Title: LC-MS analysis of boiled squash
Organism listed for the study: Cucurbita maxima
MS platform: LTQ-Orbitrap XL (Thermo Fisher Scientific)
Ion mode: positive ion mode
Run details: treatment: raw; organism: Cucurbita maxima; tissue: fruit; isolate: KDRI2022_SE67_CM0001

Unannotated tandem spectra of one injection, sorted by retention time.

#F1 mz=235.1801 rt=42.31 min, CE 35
[86.0164] 100, [87.0662] 5

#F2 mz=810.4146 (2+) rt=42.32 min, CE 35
[665.9160] 15, [666.5312] 12, [680.0510] 79, [681.0125] 13, [722.4091] 13, [723.0751] 13, [736.3778] 100, [737.0556] 84, [787.8582] 13, [788.4791] 15, [1065.4406] 12, [1164.4700] 32, [1165.4891] 15, [1221.5278] 15

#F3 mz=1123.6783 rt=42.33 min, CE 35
[994.5303] 7, [1037.6439] 4, [1065.5665] 100, [1105.5981] 24

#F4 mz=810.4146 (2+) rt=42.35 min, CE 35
[665.8671] 15, [680.0969] 83, [681.1006] 13, [722.6163] 28, [736.3551] 100, [737.0168] 82, [787.8278] 20, [788.5895] 13, [793.1819] 11, [1065.4479] 13, [1164.5245] 31, [1165.5095] 18, [1221.5596] 12, [1222.5166] 10

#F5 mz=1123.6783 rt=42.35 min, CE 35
[994.5762] 8, [1037.5399] 4, [1065.6055] 100, [1105.5784] 25

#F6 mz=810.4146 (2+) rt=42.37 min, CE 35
[666.1761] 22, [679.6005] 11, [680.2421] 92, [722.4319] 12, [723.0448] 15, [736.3568] 100, [737.0682] 83, [788.1277] 27, [793.5740] 11, [1065.4855] 15, [1164.5420] 26, [1165.4773] 17, [1221.5729] 16, [1222.5811] 9

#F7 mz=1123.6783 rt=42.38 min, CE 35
[994.5460] 7, [1037.5491] 4, [1065.5884] 100, [1105.5900] 24

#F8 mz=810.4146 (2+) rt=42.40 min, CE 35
[666.1313] 22, [679.9798] 83, [680.9769] 19, [722.5988] 22, [727.6968] 9, [736.3674] 100, [737.0504] 75, [788.0925] 25, [793.6717] 11, [1065.4462] 11, [1164.5436] 36, [1165.5356] 19, [1221.5422] 14, [1222.5972] 8

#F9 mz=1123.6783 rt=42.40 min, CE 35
[994.5781] 8, [1037.6499] 4, [1065.5957] 100, [1105.6229] 25

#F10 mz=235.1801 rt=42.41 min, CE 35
[86.0466] 100, [87.0253] 4

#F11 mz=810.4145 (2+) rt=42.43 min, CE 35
[666.0556] 16, [679.7236] 32, [680.5114] 31, [722.6559] 14, [736.5779] 100, [737.4333] 16, [787.8459] 8, [788.5095] 11, [793.5641] 6, [1065.4341] 8, [1164.4081] 18, [1165.4862] 15, [1221.4675] 7, [1222.4445] 7

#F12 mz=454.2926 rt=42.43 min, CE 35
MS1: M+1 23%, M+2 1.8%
[313.3173] 72, [436.0830] 100

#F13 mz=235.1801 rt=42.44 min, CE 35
[86.0395] 100, [87.1394] 5

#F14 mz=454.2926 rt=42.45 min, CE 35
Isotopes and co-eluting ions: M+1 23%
[313.3699] 70, [393.0960] 6, [436.1148] 100

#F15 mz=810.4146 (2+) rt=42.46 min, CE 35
[666.0273] 17, [679.9876] 52, [722.5676] 14, [727.9865] 5, [736.5038] 100, [788.0274] 18, [793.2211] 7, [801.6701] 7, [994.3571] 6, [1065.4089] 11, [1164.5251] 26, [1165.5632] 6, [1221.5486] 10

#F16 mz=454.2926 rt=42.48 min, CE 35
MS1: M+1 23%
[313.3112] 69, [436.0804] 100

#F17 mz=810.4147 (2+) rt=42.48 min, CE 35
[665.9997] 13, [679.7678] 43, [680.4099] 13, [722.3593] 11, [727.7694] 5, [736.4465] 100, [788.0011] 16, [793.1793] 8, [801.6695] 6, [994.4776] 6, [1065.4298] 9, [1164.4309] 25, [1165.5251] 8, [1221.4199] 11

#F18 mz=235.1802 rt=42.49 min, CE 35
[86.0054] 100, [87.1329] 4

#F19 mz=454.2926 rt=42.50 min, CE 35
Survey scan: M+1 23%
[313.2975] 63, [393.1994] 5, [436.0737] 100

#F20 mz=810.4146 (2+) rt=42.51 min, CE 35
[665.9768] 16, [679.9005] 54, [722.3959] 14, [736.4449] 100, [788.0299] 17, [793.4808] 6, [801.6628] 7, [994.3746] 5, [1065.4762] 10, [1164.4902] 27, [1165.4751] 6, [1221.5532] 14

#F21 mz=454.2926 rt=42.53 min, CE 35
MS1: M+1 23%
[313.3034] 67, [393.1459] 5, [436.1418] 100

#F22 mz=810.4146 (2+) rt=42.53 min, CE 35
[666.0670] 14, [680.0200] 49, [722.5211] 15, [727.7089] 5, [736.4768] 100, [787.7875] 13, [793.2098] 9, [801.6630] 5, [994.4017] 5, [1065.4319] 10, [1164.4775] 24, [1165.5021] 6, [1221.4829] 10, [1222.5692] 5

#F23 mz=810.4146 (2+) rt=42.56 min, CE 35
[666.1041] 25, [679.9934] 81, [680.9260] 11, [722.6839] 20, [735.7673] 7, [736.4860] 100, [737.0935] 63, [788.1056] 23, [793.5290] 10, [994.4275] 8, [1065.4088] 13, [1164.5182] 28, [1165.5402] 14, [1221.6011] 14

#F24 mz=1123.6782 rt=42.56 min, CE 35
[994.5950] 8, [1037.6101] 4, [1065.6023] 100, [1105.6221] 24

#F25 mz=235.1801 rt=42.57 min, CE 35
[86.0447] 100, [87.0575] 5

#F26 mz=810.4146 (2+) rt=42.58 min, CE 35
[665.8443] 10, [666.6260] 8, [679.8073] 35, [680.5705] 27, [723.1045] 8, [736.5897] 100, [737.4929] 12, [787.8081] 8, [788.5302] 12, [1065.4138] 8, [1164.4327] 20, [1165.4927] 14, [1221.5287] 7, [1222.5765] 7

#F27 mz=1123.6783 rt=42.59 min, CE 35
[994.5068] 7, [1037.5793] 4, [1065.5786] 100, [1105.6030] 25

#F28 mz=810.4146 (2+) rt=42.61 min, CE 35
[666.0647] 13, [679.8273] 39, [680.4366] 19, [681.0662] 7, [722.6035] 14, [727.7182] 6, [736.5531] 100, [737.4245] 15, [788.1531] 16, [793.5901] 7, [1065.4170] 10, [1164.5071] 21, [1165.5248] 11, [1221.5569] 11

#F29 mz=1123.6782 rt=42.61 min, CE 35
[994.4875] 7, [1037.6062] 4, [1065.5507] 100, [1095.6179] 4, [1105.6572] 25

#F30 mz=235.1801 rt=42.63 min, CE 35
[86.0536] 100, [87.1025] 5

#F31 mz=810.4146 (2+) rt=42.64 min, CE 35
[666.0787] 22, [680.0577] 90, [681.0184] 11, [722.5923] 26, [736.3629] 100, [737.0500] 84, [787.9009] 16, [788.5594] 18, [793.7028] 12, [1065.4421] 12, [1164.5487] 29, [1165.5565] 22, [1221.5242] 15, [1222.5869] 9

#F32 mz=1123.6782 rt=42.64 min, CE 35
[994.5498] 8, [1037.6309] 4, [1065.5957] 100, [1105.6138] 23

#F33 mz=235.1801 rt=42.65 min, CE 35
[85.9983] 100, [87.0308] 5

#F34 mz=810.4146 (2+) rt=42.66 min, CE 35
[666.0135] 14, [679.7978] 33, [680.4824] 30, [722.7682] 19, [727.6872] 5, [736.6027] 100, [737.3743] 15, [788.0546] 17, [793.1789] 8, [1065.4806] 8, [1164.4871] 18, [1165.4990] 13, [1221.5010] 9, [1222.5537] 6

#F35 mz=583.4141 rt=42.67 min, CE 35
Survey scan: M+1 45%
[207.2458] 4, [221.2531] 15, [247.1711] 4, [377.2767] 5, [385.2781] 7, [399.3506] 9, [425.2861] 13, [477.2808] 5, [490.8356] 6, [491.4416] 100, [565.4169] 15

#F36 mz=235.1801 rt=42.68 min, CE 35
[86.0250] 100, [87.0436] 5

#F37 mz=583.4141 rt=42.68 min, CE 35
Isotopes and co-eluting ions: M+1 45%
[209.1749] 4, [221.1809] 12, [377.2827] 4, [399.4403] 4, [425.3821] 10, [491.3749] 100, [492.4312] 9, [565.4024] 9, [566.4865] 5

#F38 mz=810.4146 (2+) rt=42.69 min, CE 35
[665.9636] 14, [679.8951] 52, [722.4911] 17, [727.7237] 5, [736.4543] 100, [787.9638] 18, [793.3178] 10, [801.6718] 6, [994.4202] 5, [1065.3662] 9, [1164.5413] 25, [1165.5502] 5, [1221.5042] 12

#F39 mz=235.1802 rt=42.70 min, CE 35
[86.0283] 100, [87.0102] 5

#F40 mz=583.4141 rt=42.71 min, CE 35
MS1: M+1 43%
[221.1212] 15, [399.3704] 6, [425.2664] 10, [477.3297] 4, [491.3729] 100, [492.4173] 10, [565.3845] 10, [566.4069] 4

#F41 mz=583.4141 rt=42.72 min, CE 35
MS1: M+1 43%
[207.2433] 8, [209.2539] 10, [221.1568] 25, [222.1589] 10, [377.3350] 13, [385.3039] 8, [425.3053] 12, [426.4175] 11, [477.3112] 11, [478.4312] 7, [491.3710] 87, [492.3824] 100, [565.4416] 41, [566.3688] 32

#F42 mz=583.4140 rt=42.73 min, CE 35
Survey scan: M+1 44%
[221.2169] 13, [399.3883] 6, [425.3224] 9, [477.3612] 5, [491.3476] 100, [492.4326] 11, [565.4135] 9, [566.4620] 4

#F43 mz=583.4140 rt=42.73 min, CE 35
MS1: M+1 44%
[221.2785] 12, [377.3304] 4, [385.3306] 4, [399.3679] 4, [425.2554] 10, [491.3901] 100, [492.3851] 31, [565.4728] 14

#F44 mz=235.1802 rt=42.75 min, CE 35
[86.0517] 100, [87.0456] 5

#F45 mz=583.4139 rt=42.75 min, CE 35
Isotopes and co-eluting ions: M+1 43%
[221.2008] 17, [399.3690] 6, [425.3819] 9, [491.3835] 100, [492.4532] 7, [565.4664] 10

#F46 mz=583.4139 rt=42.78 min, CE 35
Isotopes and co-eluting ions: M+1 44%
[221.1088] 13, [377.1436] 5, [385.2850] 4, [399.3417] 5, [425.3441] 11, [491.3121] 100, [492.4492] 9, [565.3561] 10, [566.4103] 5

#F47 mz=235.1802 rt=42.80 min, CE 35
[86.0221] 100, [87.0575] 5

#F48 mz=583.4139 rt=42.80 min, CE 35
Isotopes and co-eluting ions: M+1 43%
[221.1351] 15, [385.2294] 4, [399.4566] 5, [425.3405] 11, [477.4274] 5, [491.3478] 100, [492.3333] 9, [565.3954] 10, [566.4625] 7

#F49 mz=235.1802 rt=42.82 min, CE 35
[86.0377] 100, [87.1344] 5

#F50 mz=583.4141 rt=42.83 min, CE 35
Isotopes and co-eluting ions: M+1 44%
[399.3523] 5, [425.3549] 8, [477.3231] 5, [491.3292] 100, [492.3694] 8, [565.3544] 9

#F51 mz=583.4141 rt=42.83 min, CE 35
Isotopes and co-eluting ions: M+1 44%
[221.1522] 17, [399.2280] 5, [425.3788] 11, [491.3367] 100, [492.3375] 31, [565.4290] 13, [566.4135] 4

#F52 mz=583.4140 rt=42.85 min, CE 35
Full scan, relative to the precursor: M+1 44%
[221.1367] 13, [385.4340] 4, [399.2656] 6, [425.3348] 9, [477.3185] 4, [491.3885] 100, [492.3889] 10, [565.3958] 9, [566.5363] 5

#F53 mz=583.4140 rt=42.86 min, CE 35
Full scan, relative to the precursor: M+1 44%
[221.1797] 16, [375.3804] 4, [377.1956] 5, [399.2786] 5, [425.3539] 12, [477.2943] 5, [491.3342] 100, [492.3665] 32, [565.2998] 11

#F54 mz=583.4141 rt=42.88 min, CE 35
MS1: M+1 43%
[209.1477] 4, [221.1248] 16, [364.2610] 4, [377.1732] 5, [385.3231] 5, [399.3499] 5, [425.3330] 9, [477.3256] 5, [491.3329] 100, [492.3239] 12, [565.4709] 9

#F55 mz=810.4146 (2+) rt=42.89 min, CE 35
[665.7795] 12, [666.4362] 5, [679.9671] 53, [722.6923] 13, [736.4721] 100, [788.0037] 15, [793.1484] 9, [801.7189] 6, [994.4171] 6, [1065.3943] 8, [1164.5242] 26, [1165.5128] 6, [1221.5242] 11, [1222.6494] 4

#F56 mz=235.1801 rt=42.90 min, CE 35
[86.0185] 100, [87.1149] 5

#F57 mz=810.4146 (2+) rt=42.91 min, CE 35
[666.1030] 18, [679.8998] 65, [722.5469] 15, [727.7354] 6, [736.5107] 100, [787.8561] 19, [788.4720] 7, [793.4958] 5, [994.4346] 6, [1065.4159] 10, [1164.4736] 27, [1165.5864] 9, [1221.5311] 13

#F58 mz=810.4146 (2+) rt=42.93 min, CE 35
[665.7783] 8, [666.5272] 11, [679.8404] 38, [680.5806] 27, [722.6724] 15, [736.5572] 100, [737.4645] 16, [788.0645] 16, [793.2283] 10, [1065.3669] 8, [1164.5264] 21, [1165.5122] 12, [1221.5647] 8, [1222.4812] 6

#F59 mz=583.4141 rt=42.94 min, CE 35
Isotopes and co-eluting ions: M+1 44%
[209.0549] 5, [221.1964] 14, [377.3110] 7, [385.3299] 6, [399.2461] 6, [425.4122] 10, [477.3256] 6, [491.3696] 100, [565.5058] 15

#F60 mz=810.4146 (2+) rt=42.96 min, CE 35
[666.0928] 22, [679.8065] 59, [680.5788] 43, [722.3375] 15, [723.1832] 14, [736.3619] 100, [737.0498] 81, [788.0215] 26, [793.6044] 10, [1065.4050] 12, [1164.4490] 34, [1165.6089] 18, [1221.5284] 14, [1222.6404] 10

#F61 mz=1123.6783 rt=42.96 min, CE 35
[994.6047] 7, [1037.5746] 4, [1065.5863] 100, [1105.5446] 24

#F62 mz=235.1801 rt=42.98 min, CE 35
[86.0400] 100, [87.0350] 5

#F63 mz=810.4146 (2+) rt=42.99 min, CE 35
[665.8887] 17, [666.6029] 13, [679.7889] 50, [680.5502] 59, [722.6331] 24, [736.3434] 100, [737.0736] 80, [787.8428] 17, [788.6059] 16, [793.1515] 10, [1065.5310] 14, [1164.5046] 37, [1165.5449] 18, [1221.5482] 14

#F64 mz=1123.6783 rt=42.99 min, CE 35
[994.5656] 7, [1065.5994] 100, [1105.5969] 23

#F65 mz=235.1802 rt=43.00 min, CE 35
[86.0404] 100, [87.0800] 5

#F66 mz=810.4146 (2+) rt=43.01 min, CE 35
[666.1163] 23, [679.7975] 49, [680.5002] 49, [722.3652] 13, [723.0787] 14, [736.3364] 89, [736.9930] 100, [787.8682] 17, [788.5812] 16, [793.2578] 10, [1065.4635] 12, [1164.4861] 33, [1165.5221] 24, [1221.4551] 13

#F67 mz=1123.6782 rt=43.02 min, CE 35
[994.6243] 8, [1037.6008] 4, [1065.5903] 100, [1105.5962] 23

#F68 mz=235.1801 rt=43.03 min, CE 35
[86.0395] 100, [87.1019] 5

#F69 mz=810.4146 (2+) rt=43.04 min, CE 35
[666.1146] 21, [679.9882] 81, [680.9324] 13, [722.3743] 12, [723.0629] 12, [736.3862] 100, [737.0411] 76, [787.7589] 16, [788.5688] 16, [1065.4124] 12, [1164.4894] 33, [1165.5725] 15, [1221.4832] 14, [1222.5667] 11

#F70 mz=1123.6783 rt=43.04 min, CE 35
[994.5676] 8, [1037.6074] 4, [1065.6016] 100, [1105.6218] 24

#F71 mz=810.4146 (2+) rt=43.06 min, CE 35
[666.1412] 20, [679.8074] 50, [680.5052] 47, [722.5736] 21, [727.7441] 9, [736.3469] 100, [737.0325] 84, [788.0367] 25, [1065.4113] 13, [1066.4791] 9, [1164.4634] 30, [1165.5833] 22, [1221.4724] 16, [1222.5487] 8

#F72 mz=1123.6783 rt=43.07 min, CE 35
[994.5269] 8, [1037.6256] 4, [1065.5618] 100, [1105.5984] 24

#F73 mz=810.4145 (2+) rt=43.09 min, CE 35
[666.3074] 28, [680.0537] 88, [680.9446] 13, [722.3403] 15, [723.1332] 12, [736.3049] 100, [737.0807] 98, [788.1522] 26, [793.2141] 12, [1065.4070] 16, [1164.5117] 38, [1165.5220] 19, [1221.5515] 17, [1222.5193] 10

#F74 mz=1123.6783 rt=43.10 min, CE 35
[994.5818] 8, [1037.5703] 4, [1065.6013] 100, [1105.6252] 26

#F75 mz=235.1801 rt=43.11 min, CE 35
[86.0244] 100, [87.0873] 5

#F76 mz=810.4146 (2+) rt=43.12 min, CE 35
[666.1358] 15, [679.7769] 32, [680.5508] 28, [722.3788] 6, [723.0782] 7, [736.5703] 100, [737.5135] 13, [788.0656] 12, [793.6376] 6, [1065.4585] 7, [1164.5100] 19, [1165.5986] 11, [1221.5371] 9, [1222.5801] 5

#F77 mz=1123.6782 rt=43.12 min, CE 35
[994.5389] 8, [1037.6042] 4, [1065.5685] 100, [1105.6052] 25

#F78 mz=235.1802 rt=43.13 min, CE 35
[86.0384] 100, [87.0628] 5

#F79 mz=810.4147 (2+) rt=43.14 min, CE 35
[666.0605] 22, [680.0124] 87, [680.9957] 16, [722.6221] 24, [736.3676] 100, [737.0248] 75, [787.8179] 14, [788.4319] 9, [793.7256] 15, [1065.4436] 14, [1164.4434] 29, [1165.4960] 17, [1221.4199] 13, [1222.5309] 10

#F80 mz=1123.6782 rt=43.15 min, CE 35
[994.5056] 8, [1065.5795] 100, [1105.5662] 26

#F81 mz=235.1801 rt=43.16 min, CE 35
[86.0026] 100, [87.0718] 5

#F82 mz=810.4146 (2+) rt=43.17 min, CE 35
[665.8445] 15, [666.6508] 11, [679.7545] 50, [680.5429] 49, [722.6351] 21, [736.2691] 100, [737.0349] 87, [787.8112] 15, [788.5688] 14, [1065.4219] 12, [1164.4868] 32, [1165.4648] 19, [1221.4471] 13, [1222.5554] 10

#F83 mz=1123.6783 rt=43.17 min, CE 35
[994.5438] 8, [1037.5767] 4, [1065.5675] 100, [1105.6088] 25

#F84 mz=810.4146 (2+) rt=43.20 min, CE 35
[666.0727] 25, [680.0500] 79, [681.0061] 14, [722.3529] 13, [722.9972] 11, [728.1408] 8, [736.3350] 100, [737.0611] 83, [788.1074] 25, [793.1264] 11, [1065.4802] 14, [1164.4661] 35, [1165.5531] 20, [1221.4574] 14

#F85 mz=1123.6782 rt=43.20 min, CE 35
[994.5305] 7, [1037.6621] 4, [1065.5906] 100, [1105.5773] 24

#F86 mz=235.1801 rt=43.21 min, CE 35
[86.0087] 100, [87.1145] 5

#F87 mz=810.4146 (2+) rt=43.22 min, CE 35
[665.8083] 10, [680.0014] 58, [680.9637] 10, [722.4062] 8, [723.0381] 8, [727.8320] 7, [736.6081] 100, [737.5090] 12, [787.7986] 9, [788.5856] 10, [1065.4612] 9, [1164.5437] 21, [1165.5801] 12, [1221.5071] 8

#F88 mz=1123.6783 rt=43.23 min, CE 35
[994.4705] 7, [1037.6586] 4, [1065.5852] 100, [1105.6216] 23

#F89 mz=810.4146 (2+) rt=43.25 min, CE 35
[666.0816] 16, [679.7951] 37, [680.5482] 26, [722.3900] 8, [723.1170] 8, [736.5941] 100, [737.5137] 14, [787.8419] 10, [788.8275] 8, [793.1861] 7, [1065.3945] 7, [1164.4902] 20, [1165.5654] 12, [1221.5464] 8

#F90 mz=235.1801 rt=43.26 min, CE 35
[86.0489] 100, [87.1099] 6

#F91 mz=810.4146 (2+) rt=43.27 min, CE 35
[666.1259] 25, [679.8218] 47, [680.4902] 54, [722.6685] 22, [727.7043] 12, [736.2872] 96, [737.1440] 100, [787.8942] 14, [788.7047] 20, [1065.4288] 13, [1066.3972] 10, [1164.5292] 34, [1165.5138] 16, [1221.5537] 11
